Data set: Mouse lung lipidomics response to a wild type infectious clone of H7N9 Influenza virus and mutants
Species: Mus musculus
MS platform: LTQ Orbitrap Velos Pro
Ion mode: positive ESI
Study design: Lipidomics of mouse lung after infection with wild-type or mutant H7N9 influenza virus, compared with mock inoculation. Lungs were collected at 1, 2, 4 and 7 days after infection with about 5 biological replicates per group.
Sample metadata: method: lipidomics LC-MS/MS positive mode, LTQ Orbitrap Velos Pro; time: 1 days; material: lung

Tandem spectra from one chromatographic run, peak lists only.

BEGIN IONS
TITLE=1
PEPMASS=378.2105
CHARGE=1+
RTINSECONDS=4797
361.1611 88
360.2400 100
359.3560 27
343.2425 24
336.2557 13
334.1844 7
333.1541 9
331.3990 8
329.9910 8
320.2202 12
319.1516 26
318.1192 43
315.3024 11
289.2112 10
248.1210 15
231.1272 7
199.0142 6
195.0953 11
177.1676 7
157.0160 8
122.9934 15
114.9781 13
113.0361 11
111.0448 11
101.0899 8
100.0769 17
99.0885 14
97.0142 17
END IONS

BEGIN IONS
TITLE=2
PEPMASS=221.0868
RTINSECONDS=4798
221.0868 100
179.0404 17
175.1110 1
163.1113 1
161.1316 1
161.0299 51
160.9261 4
136.9938 2
132.9988 5
118.9833 78
116.9677 6
104.9677 9
102.9520 4
90.9520 2
END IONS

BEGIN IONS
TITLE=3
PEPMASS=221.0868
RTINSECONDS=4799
206.1667 2
204.1176 13
203.1095 100
193.2174 14
185.0818 2
180.2126 5
179.1533 20
178.2312 6
177.1366 8
175.0998 16
165.0919 24
163.1977 31
161.9358 3
161.0156 37
159.0998 6
151.1030 4
147.1255 6
146.0261 2
138.9836 11
137.0305 5
135.0376 6
123.1142 12
121.0692 3
119.0945 3
111.0462 4
109.1500 5
99.1044 8
95.0690 5
END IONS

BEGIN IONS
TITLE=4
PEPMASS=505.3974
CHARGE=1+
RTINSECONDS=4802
496.6076 4
488.2585 23
487.4508 100
486.5287 6
483.0253 6
469.4112 13
463.4354 6
462.5151 5
461.4207 8
460.3890 9
459.3965 5
449.8149 4
447.4327 7
446.8133 29
445.2619 9
442.4140 5
431.3801 4
430.4524 4
428.4109 4
417.3870 11
406.3542 5
327.2247 4
311.2726 6
283.1414 6
281.0718 4
277.2372 4
209.1717 5
163.9560 4
END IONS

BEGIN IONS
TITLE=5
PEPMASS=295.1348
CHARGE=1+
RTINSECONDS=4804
278.2638 5
277.2253 89
267.2741 5
263.2305 4
259.2831 8
253.0872 6
250.2701 2
249.2479 5
241.2109 3
237.9634 7
237.0830 100
235.1422 12
233.2041 2
231.0933 2
223.2125 2
221.1365 3
207.1057 4
193.2037 3
181.1436 3
179.0826 5
177.1532 4
165.0457 4
159.1999 2
157.0967 2
149.0849 6
137.0651 4
123.0205 8
109.1306 2
END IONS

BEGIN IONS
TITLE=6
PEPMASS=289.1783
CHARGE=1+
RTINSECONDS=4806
271.2395 3
271.2032 5
271.1660 5
243.1748 3
232.9909 4
229.0332 24
228.2030 18
227.2000 7
224.9656 3
203.1421 2
190.9817 7
179.0708 3
177.0658 3
174.9136 80
172.9707 100
163.1463 2
162.9724 7
160.0609 2
144.9397 17
132.9027 3
130.9244 4
124.9995 5
124.1226 2
116.9085 15
107.0892 11
106.0859 44
98.9839 3
97.0644 4
END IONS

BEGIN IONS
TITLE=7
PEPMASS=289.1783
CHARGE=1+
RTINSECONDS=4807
272.1324 16
271.2275 100
261.1993 4
256.3234 4
253.2565 5
247.9810 3
247.1705 16
244.2583 4
243.1039 7
233.2237 6
231.0792 8
230.0186 18
229.0501 48
228.2681 15
219.1492 3
217.0543 4
207.1004 5
201.2063 9
191.0862 11
189.1052 6
173.0648 3
163.1873 7
149.1342 4
113.0880 3
109.0205 4
107.1252 25
106.0809 43
97.1148 4
END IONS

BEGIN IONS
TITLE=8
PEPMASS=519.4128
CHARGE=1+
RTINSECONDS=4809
510.1822 6
503.3750 5
502.5409 28
501.5088 100
500.8200 19
490.9930 5
483.3454 14
474.5323 7
473.4687 7
461.3860 19
460.7546 9
459.3218 24
447.5468 6
445.3973 16
431.3576 8
420.4463 11
407.3921 5
389.2390 5
387.2782 7
371.3229 8
327.2516 11
313.2377 5
311.2667 5
295.3109 5
291.2250 5
281.1308 8
255.1809 11
195.0642 8
END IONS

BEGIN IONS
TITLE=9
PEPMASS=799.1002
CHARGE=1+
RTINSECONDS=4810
782.7579 20
781.7692 100
780.8916 52
765.6005 8
763.7200 9
756.7142 11
755.6082 13
754.6992 8
741.7466 22
740.8247 29
739.6715 47
739.0342 13
738.0293 15
736.8359 8
725.6794 8
711.7931 14
697.7054 10
657.8655 18
641.6484 10
617.0511 7
605.1182 8
547.4584 13
525.5710 8
524.5608 12
497.5214 10
437.2882 8
429.1894 13
184.0921 22
END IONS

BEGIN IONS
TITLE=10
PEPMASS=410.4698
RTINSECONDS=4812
393.3382 59
392.3379 100
375.3223 15
374.3855 17
369.1755 13
364.3276 6
352.3127 8
351.1916 8
350.2795 27
349.1271 5
348.0367 6
335.2914 5
333.1983 5
332.3891 5
322.1155 13
311.1284 6
296.2551 6
293.2377 8
280.2205 9
278.1521 5
225.1198 6
222.0733 4
216.9763 77
181.1198 6
164.1380 5
156.1671 5
125.0431 4
123.0873 6
END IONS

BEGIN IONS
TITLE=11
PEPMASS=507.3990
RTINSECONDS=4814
498.5551 3
490.3437 8
489.4681 100
488.7753 10
472.5265 4
471.5027 12
463.3359 4
462.3911 100
461.4117 21
451.1762 4
450.0643 32
449.3791 10
448.4555 14
447.4508 17
445.4837 3
433.3509 5
422.4520 3
419.4179 7
407.3452 3
395.3137 3
393.3194 4
361.3860 3
335.1978 3
313.1955 3
277.0862 3
253.1168 4
225.0849 4
123.1448 3
END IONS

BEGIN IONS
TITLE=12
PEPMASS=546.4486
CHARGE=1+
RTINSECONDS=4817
529.4948 19
528.5211 12
527.4624 2
511.3895 3
510.5464 2
501.2442 1
499.1974 1
488.3722 1
486.3882 2
485.4602 1
484.3834 2
448.1849 2
447.3331 100
445.6884 1
421.3748 1
312.3202 2
309.2722 2
289.1532 2
278.0968 2
273.3383 2
227.0531 1
END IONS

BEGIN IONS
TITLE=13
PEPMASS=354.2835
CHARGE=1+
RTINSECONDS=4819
337.2361 29
336.3985 8
335.3502 1
175.0703 68
103.0708 100
END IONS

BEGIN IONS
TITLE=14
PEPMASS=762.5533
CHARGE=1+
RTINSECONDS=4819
607.3879 3
551.3254 13
495.2632 26
439.2018 4
185.0761 3
184.0723 79
124.9993 4
100.1117 100
END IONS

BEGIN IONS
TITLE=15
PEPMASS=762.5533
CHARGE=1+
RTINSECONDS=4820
745.5974 3
744.6815 6
743.7825 1
702.5920 2
699.7175 1
664.4795 3
663.4872 100
607.4291 10
577.6095 2
185.1503 1
183.9873 16
END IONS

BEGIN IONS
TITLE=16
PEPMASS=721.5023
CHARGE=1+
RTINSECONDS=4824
704.6140 25
703.7380 100
702.9381 38
687.7073 11
686.7992 9
685.7368 18
677.5504 15
665.5470 13
664.6322 14
663.6184 26
662.4789 11
661.4188 66
659.6764 10
647.5073 13
643.7693 12
631.5996 10
623.6261 27
597.4389 9
595.4128 10
591.2980 13
589.6437 12
575.2129 13
559.3304 24
552.8147 10
547.6196 10
533.4556 13
517.4473 14
184.0696 25
END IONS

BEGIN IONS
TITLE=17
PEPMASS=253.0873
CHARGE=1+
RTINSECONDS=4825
236.1793 3
235.1663 58
225.1497 2
217.1350 15
210.9753 100
210.0916 3
209.1645 1
207.1665 8
197.1404 5
195.0761 21
193.0314 16
189.1608 2
183.0785 1
181.1120 2
179.0693 5
177.0778 2
175.1471 3
169.0135 7
167.0974 2
165.1542 2
161.1169 2
155.0968 1
153.1410 1
137.1236 4
125.0346 2
123.1438 3
121.1132 1
111.0559 2
END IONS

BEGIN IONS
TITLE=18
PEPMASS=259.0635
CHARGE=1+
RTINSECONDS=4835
243.0509 8
242.0573 59
241.1122 74
231.1055 7
227.1990 16
222.1583 11
217.0129 100
216.1862 23
215.2479 20
213.1768 7
203.0544 22
202.0408 6
201.1435 26
199.0769 53
197.1364 12
187.2100 6
179.1687 6
177.1102 14
175.1644 23
171.1723 10
169.0541 15
163.1204 7
157.0576 21
147.1852 8
139.0537 8
136.9958 17
127.0321 6
126.0427 6
END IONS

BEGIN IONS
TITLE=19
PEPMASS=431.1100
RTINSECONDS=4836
361.0239 6
343.0135 3
320.9174 7
318.9204 2
316.9242 7
311.2929 1
227.0404 1
210.9489 17
208.9518 36
149.0436 2
123.0805 1
123.0413 1
100.1115 2
98.9838 100
END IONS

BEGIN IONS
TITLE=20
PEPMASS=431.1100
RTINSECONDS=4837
414.2671 8
413.3153 27
412.2935 6
387.3815 3
386.2873 2
385.1539 4
375.2761 3
373.3701 4
371.1161 8
370.2898 2
357.2324 2
343.0620 18
342.0112 4
341.1576 3
339.2812 2
321.8196 6
320.9283 100
319.7859 3
318.9582 55
317.2641 2
311.3503 3
283.0776 3
237.0804 61
210.9573 7
208.9723 13
195.0246 3
125.1571 4
99.0190 3
END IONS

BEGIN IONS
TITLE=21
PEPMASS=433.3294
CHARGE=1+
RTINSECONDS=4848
416.3871 7
415.3347 25
414.4709 4
397.4552 3
375.3196 4
373.2753 5
359.2243 2
345.1817 4
322.9174 34
320.9156 44
318.9218 6
307.7542 2
307.1530 26
293.1408 33
289.8833 3
289.0885 100
275.8434 2
275.0556 99
271.1474 2
210.9081 5
208.9694 3
167.0584 3
148.9257 18
141.0639 69
127.0670 56
123.1012 2
99.1005 14
85.0990 32
END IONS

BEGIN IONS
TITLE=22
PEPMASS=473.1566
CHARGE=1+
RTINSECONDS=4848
417.2169 20
361.1562 11
341.1532 4
326.1512 2
325.1587 5
299.8842 3
296.9400 4
281.7688 2
281.1353 2
267.1181 8
259.8052 2
255.1181 4
253.1415 4
237.7832 2
237.0817 41
209.0779 5
195.0960 3
195.0347 100
193.0856 2
177.0347 3
167.1530 3
140.0134 2
123.0405 4
116.9673 17
104.0785 3
103.0749 18
100.1115 4
92.9962 2
END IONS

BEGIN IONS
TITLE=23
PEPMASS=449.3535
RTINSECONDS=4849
449.3557 100
189.2447 4
168.1445 6
151.0275 7
150.9663 6
150.0259 11
149.0221 15
137.1323 6
136.8687 6
123.1164 9
109.1006 8
102.8893 5
100.1120 6
95.0852 9
END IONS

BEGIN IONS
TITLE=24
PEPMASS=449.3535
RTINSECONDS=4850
433.1526 8
432.2631 9
431.3466 69
430.4070 8
413.3746 10
407.4278 4
405.3588 4
404.3298 3
393.3310 4
391.3858 15
389.2505 25
387.4747 4
361.1644 6
319.1555 4
309.2218 33
308.1939 30
307.1542 10
291.1594 100
290.1757 90
289.1673 32
288.2701 5
209.1451 4
148.9988 8
143.0542 16
142.0641 58
141.0471 72
99.0980 18
86.0688 13
END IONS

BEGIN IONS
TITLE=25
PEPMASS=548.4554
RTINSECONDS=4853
540.4521 9
531.4874 89
530.5193 100
529.7960 25
513.3641 14
512.5889 12
504.4100 10
503.4539 8
502.5092 8
493.3488 11
491.3816 15
490.4632 32
489.5679 29
488.4778 41
487.5202 9
486.4696 9
485.2916 12
475.4850 23
474.4978 9
461.3900 9
460.4879 8
449.3843 59
448.4357 29
431.2758 7
418.2429 27
306.2383 11
305.1410 24
151.0311 6
END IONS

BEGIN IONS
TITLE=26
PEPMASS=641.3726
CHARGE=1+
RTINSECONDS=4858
624.4841 44
623.5256 100
622.7032 50
606.5668 12
605.6016 18
599.9843 13
597.6929 11
596.5892 11
583.4564 38
582.5917 20
581.3609 49
578.6349 12
567.3073 16
553.3199 18
527.4606 10
525.4001 12
511.3238 20
479.3452 13
469.4411 23
467.1691 14
405.2748 13
339.1411 13
325.0963 14
311.2313 15
283.2489 34
267.1742 11
255.1808 12
194.9227 50
END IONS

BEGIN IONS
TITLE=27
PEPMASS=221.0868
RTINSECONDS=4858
221.0869 100
203.1417 1
179.0404 8
161.0299 28
160.9262 3
136.9937 1
132.9987 2
118.9833 33
116.9676 2
104.9677 3
102.9520 1
90.9523 1
END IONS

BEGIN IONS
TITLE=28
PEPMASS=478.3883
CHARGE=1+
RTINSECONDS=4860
461.3933 12
460.4305 25
443.3412 3
436.4583 1
434.4872 2
433.3556 100
432.7092 5
431.7191 1
421.3186 2
420.3385 2
419.3664 2
418.2710 5
415.2892 1
404.3806 3
392.7178 1
379.4156 2
366.3300 1
363.9436 1
321.1964 1
289.1702 2
237.1207 1
127.0335 1
123.1535 1
END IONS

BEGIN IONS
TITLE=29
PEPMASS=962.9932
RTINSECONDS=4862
954.3363 8
946.7712 8
945.9301 100
945.0776 61
931.0012 10
927.9994 72
927.0774 12
920.1486 20
909.7468 8
905.0210 82
902.8674 20
901.8468 8
888.6118 10
877.7164 11
875.6166 13
861.6036 12
859.1058 7
842.8387 9
836.7710 9
819.1495 16
786.9489 9
781.1327 8
776.8702 8
758.5476 12
745.7034 9
691.2818 10
601.7745 15
262.2511 8
END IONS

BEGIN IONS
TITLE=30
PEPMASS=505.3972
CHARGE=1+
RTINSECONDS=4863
489.1918 9
488.4262 18
487.3806 100
477.2441 5
463.5140 5
461.3021 6
460.4338 6
459.5260 8
458.1881 3
447.6767 3
447.0149 22
445.4062 7
443.2110 6
441.4787 7
435.4986 4
431.3279 9
429.3816 6
421.3789 4
411.2729 7
405.4470 6
359.3317 4
355.2531 3
349.2579 3
343.1901 6
339.2841 6
297.2622 6
291.3040 4
195.1233 4
END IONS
